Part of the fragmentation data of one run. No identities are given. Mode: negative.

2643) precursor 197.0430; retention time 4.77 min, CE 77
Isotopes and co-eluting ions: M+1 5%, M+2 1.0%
(61.9884,1.000), (162.8392,0.093), (178.9840,0.040)

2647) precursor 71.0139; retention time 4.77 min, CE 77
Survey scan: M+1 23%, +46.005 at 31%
(71.0139,1.000), (41.0033,0.216), (43.0189,0.055), (54.8715,0.037), (41.6695,0.032)

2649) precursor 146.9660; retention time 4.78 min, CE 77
(61.9884,1.000)

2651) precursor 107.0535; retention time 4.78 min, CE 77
(76.0396,1.000), (107.0536,0.480)

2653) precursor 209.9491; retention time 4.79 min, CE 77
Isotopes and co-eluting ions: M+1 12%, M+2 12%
(61.9884,1.000), (209.9493,0.257)

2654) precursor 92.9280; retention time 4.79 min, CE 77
(92.9280,1.000), (87.9500,0.075), (62.0643,0.067)

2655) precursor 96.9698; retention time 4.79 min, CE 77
(48.9072,1.000), (65.9741,0.910), (70.9546,0.908)

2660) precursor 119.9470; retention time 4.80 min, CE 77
(61.9884,1.000), (119.9470,0.043)

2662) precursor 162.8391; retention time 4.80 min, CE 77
(134.0235,1.000), (61.9884,0.141), (117.0211,0.139), (90.0097,0.118), (78.9192,0.107), (68.0256,0.106), (41.9986,0.097), (147.0449,0.093), (45.9935,0.076), (127.9293,0.068)

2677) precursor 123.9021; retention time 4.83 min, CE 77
(123.9022,1.000), (94.0298,0.067), (61.9883,0.060), (41.9985,0.040), (79.9574,0.036), (96.0456,0.023), (106.8923,0.023)

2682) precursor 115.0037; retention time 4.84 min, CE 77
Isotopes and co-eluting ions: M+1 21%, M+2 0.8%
(71.0139,1.000), (115.0038,0.395), (41.0033,0.137), (44.9982,0.099), (43.0189,0.083), (87.0088,0.045)

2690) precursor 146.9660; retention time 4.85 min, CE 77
(61.9884,1.000)

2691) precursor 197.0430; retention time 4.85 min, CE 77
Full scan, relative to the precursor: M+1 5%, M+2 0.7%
(61.9883,1.000), (178.9839,0.074), (76.9702,0.040)

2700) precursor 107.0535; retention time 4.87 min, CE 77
(76.0396,1.000), (107.0536,0.366)

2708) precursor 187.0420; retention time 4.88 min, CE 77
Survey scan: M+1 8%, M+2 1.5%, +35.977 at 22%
(187.0419,1.000), (115.0209,0.489), (42.9997,0.139), (71.0138,0.026), (137.9406,0.024)

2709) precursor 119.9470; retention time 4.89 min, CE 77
(61.9884,1.000), (119.9472,0.079)

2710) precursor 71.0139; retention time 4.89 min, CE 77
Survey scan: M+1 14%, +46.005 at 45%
(71.0139,1.000), (41.0034,0.173), (41.9986,0.084), (55.9066,0.048), (42.9530,0.047), (43.0190,0.047), (67.0568,0.041), (46.5785,0.040), (53.3970,0.039)

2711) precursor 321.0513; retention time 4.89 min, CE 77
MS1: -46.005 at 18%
(61.9884,1.000), (119.9473,0.117), (204.0530,0.088), (134.0473,0.071), (57.0236,0.070), (258.7746,0.060), (135.1295,0.060)

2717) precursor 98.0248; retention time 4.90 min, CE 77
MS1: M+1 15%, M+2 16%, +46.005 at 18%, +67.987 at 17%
(98.0248,1.000), (59.0139,0.043), (41.0549,0.030), (71.9551,0.030)

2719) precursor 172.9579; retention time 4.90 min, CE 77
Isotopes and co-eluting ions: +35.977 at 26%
(154.9475,1.000), (76.9701,0.302), (172.9583,0.089)

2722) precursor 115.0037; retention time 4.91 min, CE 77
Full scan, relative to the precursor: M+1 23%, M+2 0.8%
(71.0139,1.000), (115.0038,0.384), (41.0033,0.142), (43.0189,0.104), (44.9982,0.085)

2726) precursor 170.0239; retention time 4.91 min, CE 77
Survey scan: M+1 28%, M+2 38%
(134.0473,1.000), (134.8659,0.195), (132.8679,0.081)

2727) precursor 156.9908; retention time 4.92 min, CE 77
(59.0139,1.000), (112.9227,0.308)

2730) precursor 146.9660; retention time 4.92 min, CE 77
(61.9884,1.000)

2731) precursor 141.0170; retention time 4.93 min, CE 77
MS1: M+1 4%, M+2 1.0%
(59.0139,1.000)

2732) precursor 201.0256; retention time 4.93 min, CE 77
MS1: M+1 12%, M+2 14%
(59.0138,1.000), (201.0254,0.114), (157.0356,0.065)

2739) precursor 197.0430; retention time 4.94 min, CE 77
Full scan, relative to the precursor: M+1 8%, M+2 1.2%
(61.9884,1.000), (178.9838,0.099), (76.9702,0.041)

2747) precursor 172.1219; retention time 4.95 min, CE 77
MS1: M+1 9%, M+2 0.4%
(172.1220,1.000), (154.0892,0.961), (73.0154,0.417), (61.9884,0.046), (154.9476,0.039)

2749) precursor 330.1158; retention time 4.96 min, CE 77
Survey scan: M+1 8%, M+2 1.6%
(61.9884,1.000)

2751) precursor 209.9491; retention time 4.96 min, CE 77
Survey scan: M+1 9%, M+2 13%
(61.9884,1.000), (209.9490,0.268), (78.9592,0.117), (152.9960,0.098)

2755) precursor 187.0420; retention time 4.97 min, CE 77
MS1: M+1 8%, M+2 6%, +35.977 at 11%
(187.0419,1.000), (115.0209,0.453), (159.0568,0.136), (42.9997,0.128), (137.9411,0.064), (159.0151,0.050), (143.0362,0.048), (61.9885,0.046), (130.0362,0.040), (131.8785,0.038)

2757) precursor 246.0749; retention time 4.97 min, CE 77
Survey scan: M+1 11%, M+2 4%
(164.0717,1.000), (147.0453,0.367), (72.0091,0.116)

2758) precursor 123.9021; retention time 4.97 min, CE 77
(123.9022,1.000), (61.9883,0.033), (94.0298,0.017), (41.9985,0.011), (81.9878,0.005)

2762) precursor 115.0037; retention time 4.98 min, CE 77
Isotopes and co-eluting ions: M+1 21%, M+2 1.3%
(71.0140,1.000), (115.0039,0.435), (41.0033,0.130), (44.9983,0.090), (43.0190,0.089), (87.0089,0.040)

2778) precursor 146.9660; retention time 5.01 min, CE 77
(61.9884,1.000)

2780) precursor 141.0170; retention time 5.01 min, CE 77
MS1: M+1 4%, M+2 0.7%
(59.0139,1.000)

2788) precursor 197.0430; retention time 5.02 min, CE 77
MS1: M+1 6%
(61.9883,1.000), (178.9841,0.062)

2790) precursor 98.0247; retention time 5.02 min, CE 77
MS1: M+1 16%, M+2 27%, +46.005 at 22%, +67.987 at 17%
(98.0248,1.000), (41.9985,0.041), (42.5208,0.039), (43.1760,0.037), (57.2986,0.035)

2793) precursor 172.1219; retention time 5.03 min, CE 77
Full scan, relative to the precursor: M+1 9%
(172.1219,1.000), (154.0892,0.872), (73.0154,0.394), (154.9473,0.089), (61.9883,0.080), (134.0475,0.049)

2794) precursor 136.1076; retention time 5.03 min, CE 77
(136.1075,1.000)

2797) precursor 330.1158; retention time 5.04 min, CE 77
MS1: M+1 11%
(61.9883,1.000), (172.1221,0.127), (276.9316,0.080), (258.9219,0.047), (136.1078,0.041), (154.0891,0.041)

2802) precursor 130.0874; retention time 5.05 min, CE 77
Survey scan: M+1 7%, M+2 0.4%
(130.0874,1.000), (86.0248,0.099)

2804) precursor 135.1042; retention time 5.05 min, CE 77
(135.1042,1.000), (46.0015,0.011), (66.0098,0.009), (108.0397,0.007), (119.0809,0.006), (43.0019,0.006), (99.9258,0.005), (89.0988,0.005)

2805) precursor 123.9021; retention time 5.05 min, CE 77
(123.9021,1.000), (61.9883,0.033), (94.0299,0.018), (41.9985,0.015), (79.9574,0.007), (69.0449,0.006), (44.9563,0.006), (78.0213,0.005), (60.9257,0.005)

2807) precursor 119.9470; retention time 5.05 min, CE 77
(61.9884,1.000), (79.9575,0.093), (119.9474,0.069), (45.9935,0.058)

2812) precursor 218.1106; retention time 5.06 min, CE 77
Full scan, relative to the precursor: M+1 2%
(136.1076,1.000), (59.0139,0.066)

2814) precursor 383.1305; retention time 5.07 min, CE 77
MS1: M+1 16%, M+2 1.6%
(61.9884,1.000)

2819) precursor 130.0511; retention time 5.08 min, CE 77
(86.0248,1.000), (130.0513,0.102)

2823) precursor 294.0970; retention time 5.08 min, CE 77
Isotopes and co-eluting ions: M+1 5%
(136.1076,1.000), (294.0970,0.313), (59.0139,0.085)

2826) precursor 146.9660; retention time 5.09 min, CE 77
(61.9884,1.000)

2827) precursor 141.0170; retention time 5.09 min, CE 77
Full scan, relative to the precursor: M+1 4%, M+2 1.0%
(59.0139,1.000)

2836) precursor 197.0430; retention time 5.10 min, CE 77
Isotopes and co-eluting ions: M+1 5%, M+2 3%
(61.9884,1.000), (178.9838,0.088)

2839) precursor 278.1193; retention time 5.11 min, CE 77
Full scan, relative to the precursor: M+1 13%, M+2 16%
(136.1077,1.000), (278.1196,0.213), (59.0139,0.140), (61.9885,0.127), (236.1089,0.098), (88.0406,0.047)

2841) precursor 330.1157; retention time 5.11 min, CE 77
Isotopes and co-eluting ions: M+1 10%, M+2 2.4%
(61.9884,1.000)

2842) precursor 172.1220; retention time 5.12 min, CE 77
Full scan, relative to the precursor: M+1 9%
(172.1219,1.000), (154.0892,0.991), (73.0154,0.403), (154.9476,0.290), (61.9884,0.091), (76.9701,0.074)

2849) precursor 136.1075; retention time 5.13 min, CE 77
(136.1076,1.000)

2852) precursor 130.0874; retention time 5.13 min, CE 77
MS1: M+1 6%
(130.0875,1.000), (86.0248,0.094)

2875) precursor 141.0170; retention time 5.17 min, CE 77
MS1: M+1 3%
(59.0139,1.000)

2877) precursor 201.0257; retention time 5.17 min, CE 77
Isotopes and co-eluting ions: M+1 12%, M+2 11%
(59.0139,1.000), (201.0257,0.129), (157.0358,0.062)

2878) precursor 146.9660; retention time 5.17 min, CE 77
(61.9884,1.000)

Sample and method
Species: Mus musculus
MS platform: Thermo orbitrap exploris 240
Sample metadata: genotype: control (empty vector); material: differentiated brown adipocytes; treatment: 13C-labelled BCAA (Leu, Ile, Val) tracer; time: 6 h; Cell; chromatography: HILIC; ACQUITY UPLC BEH Amide (100 × 2.1mm, 1.7um)
Dataset: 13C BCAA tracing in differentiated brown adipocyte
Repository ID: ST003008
